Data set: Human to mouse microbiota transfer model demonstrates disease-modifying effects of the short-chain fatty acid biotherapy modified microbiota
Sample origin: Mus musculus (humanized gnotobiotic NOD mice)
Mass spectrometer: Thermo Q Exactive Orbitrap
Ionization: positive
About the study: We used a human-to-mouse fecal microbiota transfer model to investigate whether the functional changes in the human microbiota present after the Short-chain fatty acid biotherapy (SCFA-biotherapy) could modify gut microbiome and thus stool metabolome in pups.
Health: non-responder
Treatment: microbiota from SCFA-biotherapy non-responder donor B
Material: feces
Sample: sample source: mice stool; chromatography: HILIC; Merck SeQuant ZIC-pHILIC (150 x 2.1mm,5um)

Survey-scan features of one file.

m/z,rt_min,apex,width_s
166.0749,9.85,2.4e6,12
175.0798,9.85,1.7e6,24
245.0773,9.85,1.6e6,15
196.1086,9.85,1.2e6,20
253.1186,9.86,3.7e6,32
131.0494,9.86,2.4e6,15
166.1015,9.86,2.3e6,11
154.0868,9.86,2.3e6,14
587.1807,9.86,1.5e6,26
270.1818,9.86,1.3e6,13
345.1661,9.86,1.2e6,62
394.1707,9.86,1.1e6,23
409.2024,9.86,1.0e6,16
371.1820,9.86,1.0e6,17
286.1281,9.88,3.3e6,17
358.1623,9.88,1.7e6,25
188.0690,9.88,1.1e6,11
444.1865,9.88,1.0e6,15
246.0980,9.89,3.1e6,74
426.2241,9.89,2.8e6,20
149.0602,9.89,2.2e6,16
515.3311,9.89,1.7e6,19
161.0924,9.89,1.6e6,12
305.1713,9.91,3.3e6,24
237.1601,9.91,1.8e6,25
210.0507,9.91,1.4e6,13
357.1653,9.91,1.3e6,20
414.1395,9.91,1.1e6,27
418.2043,9.91,1.1e6,32
103.0543,9.92,3.0e6,14
214.1192,9.92,2.4e6,49
309.1815,9.92,1.6e6,23
389.2400,9.92,1.6e6,36
351.1553,9.92,1.1e6,43
439.2560,9.92,1.0e6,15
285.1429,9.92,1.0e6,15
129.1049,9.94,3.6e6,15
126.0664,9.94,3.0e6,15
311.1606,9.94,2.3e6,32
258.1691,9.94,2.2e6,20
118.0653,9.94,2.0e6,13
166.0983,9.94,2.0e6,5
331.1666,9.94,1.7e6,6
195.1239,9.94,1.1e6,15
107.0493,9.94,1.0e6,9
439.1727,9.94,1.0e6,13
440.1711,9.95,3.4e6,27
167.0830,9.95,2.7e6,15
166.1061,9.95,1.7e6,14
383.1819,9.95,1.6e6,35
287.1238,9.97,5.1e6,37
277.1166,9.97,2.6e6,16
204.1237,9.97,1.0e6,11
408.1995,9.98,4.0e6,23
208.0834,9.98,1.7e6,15
207.0800,9.98,1.6e6,14
238.1278,9.98,1.5e6,15
282.1340,9.98,1.3e6,39
150.0765,9.98,1.2e6,12
211.0707,9.98,1.1e6,30
325.1392,9.98,1.1e6,12
274.1651,9.98,1.1e6,9
383.1462,9.98,1.0e6,9
166.1101,10.00,2.4e6,15
206.0664,10.00,2.3e6,15
229.1437,10.00,2.1e6,11
252.9760,10.00,1.2e6,15
148.1125,10.00,1.2e6,13
332.1707,10.00,1.1e6,12
379.1931,10.00,1.0e6,9
190.0984,10.01,2.4e6,14
216.0984,10.01,1.9e6,19
239.1395,10.01,1.7e6,20
247.1546,10.01,1.4e6,13
401.2034,10.01,1.2e6,29
419.2908,10.01,1.2e6,15
201.1241,10.01,1.1e6,26
111.0443,10.01,9.9e5,22
175.1233,10.03,2.6e6,12
244.1109,10.03,2.0e6,9
280.1047,10.03,1.2e6,37
211.1337,10.03,1.1e6,14
427.2271,10.03,9.9e5,14
542.3430,10.04,1.7e6,42
266.1250,10.04,1.7e6,23
183.0770,10.04,1.4e6,38
485.2528,10.04,1.1e6,20
302.1234,10.06,2.3e6,14
230.9941,10.06,2.1e6,14
359.2659,10.06,1.9e6,16
355.1499,10.06,1.8e6,30
129.0549,10.06,1.2e6,18
137.0272,10.07,2.0e6,13
217.1554,10.07,1.7e6,13
421.3064,10.07,1.2e6,20
247.0927,10.09,1.2e6,10
224.1144,10.10,3.9e6,21
300.1568,10.10,3.4e6,15
329.1465,10.10,2.3e6,20
222.0881,10.10,2.0e6,33
274.0926,10.10,1.6e6,55
378.1187,10.10,1.2e6,59
330.1177,10.10,1.1e6,46
238.1551,10.10,1.0e6,18
352.1509,10.10,1.0e6,5
437.2413,10.10,1.0e6,26
186.1131,10.12,2.4e6,17
184.0973,10.12,2.4e6,17
294.1201,10.12,2.1e6,37
383.3271,10.12,1.1e6,50
260.1497,10.13,5.1e6,77
159.0281,10.13,4.6e6,15
304.1649,10.13,3.2e6,21
243.0868,10.13,2.1e6,67
199.1083,10.13,1.7e6,18
172.1087,10.13,1.3e6,30
416.1552,10.13,1.1e6,26
334.0929,10.15,4.7e6,15
195.0883,10.15,3.4e6,15
415.1828,10.15,2.3e6,33
210.0767,10.15,2.2e6,51
316.1016,10.15,1.2e6,32
279.0973,10.15,1.1e6,14
338.1237,10.15,1.0e6,37
268.0809,10.15,1.0e6,65
541.3397,10.16,5.1e6,49
362.1074,10.16,4.7e6,14
414.2024,10.16,1.7e6,20
379.1713,10.16,1.1e6,11
230.0836,10.16,1.1e6,18
138.0433,10.18,1.9e6,13
200.1290,10.18,1.7e6,22
337.1404,10.19,2.1e6,51
366.1401,10.19,1.9e6,37
279.1710,10.19,1.8e6,17
160.0608,10.19,1.2e6,25
322.1394,10.19,1.1e6,12
392.1826,10.19,1.1e6,10
251.1396,10.19,1.0e6,17
364.1370,10.21,3.0e6,9
186.0701,10.21,1.6e6,10
306.1553,10.21,1.1e6,16
335.1465,10.21,1.0e6,15
159.1133,10.22,1.0e6,32
431.1791,10.24,3.3e6,15
283.1287,10.24,2.3e6,44
253.1302,10.24,1.4e6,49
141.1139,10.24,1.3e6,56
387.1905,10.24,1.3e6,25
455.1897,10.26,4.9e6,11
250.0807,10.26,2.1e6,11
226.1189,10.26,1.9e6,14
219.0978,10.26,1.3e6,31
218.0931,10.26,1.3e6,33
354.1671,10.26,1.2e6,51
344.1648,10.26,1.1e6,49
231.0977,10.26,1.1e6,42
286.0923,10.26,9.9e5,5
453.1596,10.27,2.4e6,13
204.1627,10.27,2.1e6,13
341.1333,10.27,1.4e6,19
196.0978,10.29,4.3e6,16
375.1762,10.29,2.9e6,24
258.1455,10.29,2.2e6,24
245.1501,10.29,1.7e6,15
350.1830,10.29,1.3e6,18
184.1086,10.29,1.1e6,23
371.1806,10.29,1.1e6,23
309.1445,10.30,1.9e6,23
377.1022,10.30,1.6e6,13
266.1870,10.30,1.4e6,33
285.1393,10.30,1.1e6,5
325.1392,10.30,1.1e6,10
296.1500,10.32,3.2e6,15
399.0840,10.32,2.4e6,13
491.2514,10.32,2.0e6,15
307.1502,10.32,1.2e6,23
123.0554,10.32,1.1e6,30
286.1412,10.33,4.9e6,22
406.1834,10.33,4.8e6,39
318.1668,10.33,4.1e6,15
86.0964,10.33,3.8e6,5
178.0615,10.33,3.7e6,18
277.1401,10.33,3.5e6,28
212.1040,10.33,2.7e6,15
206.0453,10.33,1.4e6,14
381.1661,10.33,1.3e6,36
279.1341,10.33,1.2e6,54
209.1290,10.33,1.2e6,22
314.1214,10.35,1.7e6,9
165.0762,10.35,1.6e6,15
287.1723,10.35,1.5e6,21
216.1342,10.35,1.2e6,36
218.0487,10.35,1.0e6,43
157.0613,10.35,1.0e6,16
292.1402,10.36,3.5e6,115
196.0045,10.36,2.8e6,12
132.1126,10.36,2.7e6,9
387.1081,10.36,1.7e6,25
199.0717,10.36,1.2e6,21
447.2168,10.38,2.2e6,20
407.1840,10.38,1.5e6,33
248.1030,10.38,1.5e6,15
348.1292,10.38,1.2e6,25
223.1083,10.38,1.1e6,25
401.1671,10.38,1.0e6,10
246.1087,10.39,1.3e6,19
334.1920,10.41,3.1e6,15
305.1172,10.41,2.8e6,14
221.0927,10.41,2.1e6,19
155.0455,10.41,2.0e6,12
273.1172,10.41,1.6e6,30
271.1290,10.41,1.3e6,37
404.1338,10.41,1.2e6,7
110.0602,10.41,1.1e6,20
304.1202,10.42,2.9e6,15
323.1240,10.42,2.2e6,17
302.1556,10.42,1.5e6,10
266.1751,10.42,1.3e6,25
138.0189,10.42,1.2e6,8
300.1435,10.42,1.0e6,9
475.1938,10.42,1.0e6,13
204.0492,10.44,4.0e6,7
188.1036,10.44,2.8e6,24
239.1154,10.44,1.6e6,11
303.1221,10.44,1.4e6,13
232.1297,10.45,3.0e6,17
271.1411,10.45,1.0e6,21
467.2191,10.45,9.9e5,13
341.1695,10.47,3.6e6,15
132.0917,10.47,3.6e6,11
132.1198,10.47,3.3e6,7
468.2540,10.47,2.9e6,14
160.5757,10.47,2.4e6,15
259.1766,10.47,2.1e6,12
260.1611,10.47,1.6e6,15
132.0882,10.47,1.6e6,14
426.1547,10.47,1.5e6,22
243.6560,10.48,3.9e6,19
314.1361,10.48,2.4e6,17
391.1868,10.48,1.2e6,16
334.1495,10.48,1.2e6,17
381.1662,10.48,1.0e6,6
285.1078,10.50,4.1e6,19
245.1134,10.50,2.6e6,39
486.3045,10.50,2.5e6,17
234.1339,10.50,2.1e6,28
289.1186,10.50,1.4e6,17
358.1623,10.50,1.2e6,7
114.0551,10.51,3.9e6,36
142.0502,10.51,2.5e6,44
189.1240,10.51,1.6e6,13
204.1129,10.53,4.7e6,18
344.1465,10.53,2.2e6,15
536.2577,10.53,1.5e6,16
302.1213,10.53,1.4e6,24
263.1325,10.53,1.4e6,33
215.1393,10.53,1.3e6,24
282.1456,10.53,1.2e6,9
133.1001,10.53,1.2e6,15
483.2495,10.53,1.2e6,22
348.1773,10.53,1.1e6,18
370.1616,10.54,1.7e6,21
229.0541,10.54,1.5e6,16
154.0844,10.54,1.3e6,13
410.2012,10.54,1.2e6,25
221.1136,10.56,3.4e6,37
248.0511,10.56,2.5e6,31
92.1103,10.56,2.2e6,11
219.1345,10.56,1.5e6,15
193.1423,10.56,1.4e6,43
145.1056,10.56,1.3e6,15
152.0710,10.56,1.2e6,22
241.1554,10.56,1.1e6,11
280.1173,10.56,1.0e6,22
556.1669,10.57,3.0e6,35
398.2037,10.57,2.8e6,19
440.2126,10.57,2.0e6,15
374.2174,10.57,2.0e6,17
236.1030,10.57,1.7e6,21
331.1503,10.57,1.5e6,14
359.1442,10.57,1.4e6,10
372.0746,10.57,1.3e6,10
317.1714,10.57,1.2e6,40
209.0923,10.57,1.2e6,27
369.1299,10.57,1.2e6,5
165.1028,10.57,1.1e6,17
300.1445,10.57,1.1e6,5
226.0383,10.57,9.8e5,11
281.1420,10.59,4.9e6,15
156.0771,10.59,3.6e6,16
314.1600,10.59,3.0e6,44
456.2085,10.59,3.0e6,14
203.0559,10.59,2.9e6,19
196.6007,10.59,1.6e6,14
321.1448,10.59,1.5e6,17
250.0328,10.59,1.4e6,15
389.1939,10.59,1.1e6,11
326.1455,10.60,5.0e6,20
347.0954,10.60,4.7e6,22
210.0875,10.60,4.1e6,29
194.0847,10.60,2.8e6,13
207.0946,10.60,1.2e6,25
230.0833,10.60,1.2e6,9
475.1943,10.60,1.0e6,4
437.2404,10.62,2.2e6,15
534.1803,10.62,1.3e6,7
308.1347,10.63,5.1e6,24
355.2232,10.63,3.2e6,15
242.0428,10.63,3.0e6,39
239.1048,10.63,2.9e6,25
359.1577,10.63,1.6e6,10
420.1621,10.63,1.5e6,15
719.3941,10.63,1.5e6,13
557.1698,10.63,1.0e6,10
141.0662,10.65,4.1e6,15
197.0924,10.65,1.5e6,28
350.1427,10.65,1.4e6,42
246.1451,10.65,1.2e6,29
211.1179,10.65,1.1e6,9
415.1805,10.66,1.5e6,13
266.1136,10.66,1.4e6,13
206.0663,10.66,1.4e6,16
207.1023,10.66,1.1e6,5
402.1888,10.66,1.1e6,23
196.1182,10.66,1.1e6,21
323.1444,10.66,1.1e6,25
164.0921,10.68,4.3e6,25
175.1084,10.68,3.9e6,20
433.1225,10.68,3.6e6,10
146.0816,10.68,3.4e6,17
313.1394,10.68,2.4e6,57
331.1000,10.68,2.1e6,18
172.0609,10.68,1.2e6,25
285.1446,10.68,1.2e6,63
418.1724,10.68,1.0e6,25
298.1486,10.70,1.9e6,20
192.0662,10.70,1.5e6,35
450.2357,10.70,1.4e6,16
241.0819,10.71,1.1e6,13
452.1782,10.71,1.1e6,19
233.1016,10.71,1.0e6,9
186.1132,10.73,3.1e6,15
240.0869,10.73,2.6e6,30
294.1082,10.73,2.3e6,7
383.1818,10.73,2.0e6,26
211.0697,10.73,1.9e6,15
360.1657,10.73,1.8e6,21
332.1823,10.73,1.3e6,28
231.1708,10.73,1.3e6,19
286.0912,10.73,1.1e6,12
211.1080,10.73,9.9e5,5
301.0898,10.74,4.2e6,39
227.1396,10.74,3.2e6,21
196.0612,10.74,3.0e6,52
300.1198,10.74,2.1e6,31
333.1339,10.74,1.6e6,14
469.1558,10.74,1.3e6,15
144.0811,10.74,1.3e6,14
409.1694,10.74,1.2e6,13
280.0926,10.74,1.1e6,24
494.1506,10.74,1.1e6,7
207.0663,10.74,1.1e6,14
144.0659,10.76,4.9e6,19
146.0717,10.76,2.3e6,24
306.1557,10.76,1.1e6,11
181.0593,10.76,1.0e6,12
208.0341,10.77,2.2e6,21
196.0721,10.77,2.0e6,17
214.0713,10.77,1.9e6,27
233.1134,10.77,1.9e6,20
246.0169,10.77,1.6e6,15
265.1183,10.77,1.2e6,38
220.1084,10.77,1.2e6,15
254.1384,10.77,1.2e6,13
208.0817,10.79,4.6e6,16
408.1661,10.79,2.4e6,15
291.1557,10.79,2.1e6,20
298.0905,10.79,1.4e6,18
167.0820,10.80,2.2e6,13
415.1143,10.80,2.1e6,7
232.0819,10.80,1.5e6,65
188.1287,10.80,1.3e6,60
382.1613,10.80,1.2e6,11
116.0496,10.80,1.1e6,16
274.2131,10.80,9.8e5,13
252.0248,10.82,3.8e6,17
134.0603,10.82,2.3e6,13
454.2383,10.82,2.3e6,15
144.0446,10.82,1.9e6,15
261.0960,10.83,3.6e6,31
498.1237,10.83,3.4e6,10
333.1157,10.83,1.8e6,22
559.1516,10.83,1.6e6,15
166.0924,10.83,1.0e6,7
381.1660,10.85,1.1e6,11
459.0785,10.85,1.0e6,10
252.1599,10.85,1.0e6,14
244.1293,10.86,2.9e6,30
208.1178,10.86,2.5e6,17
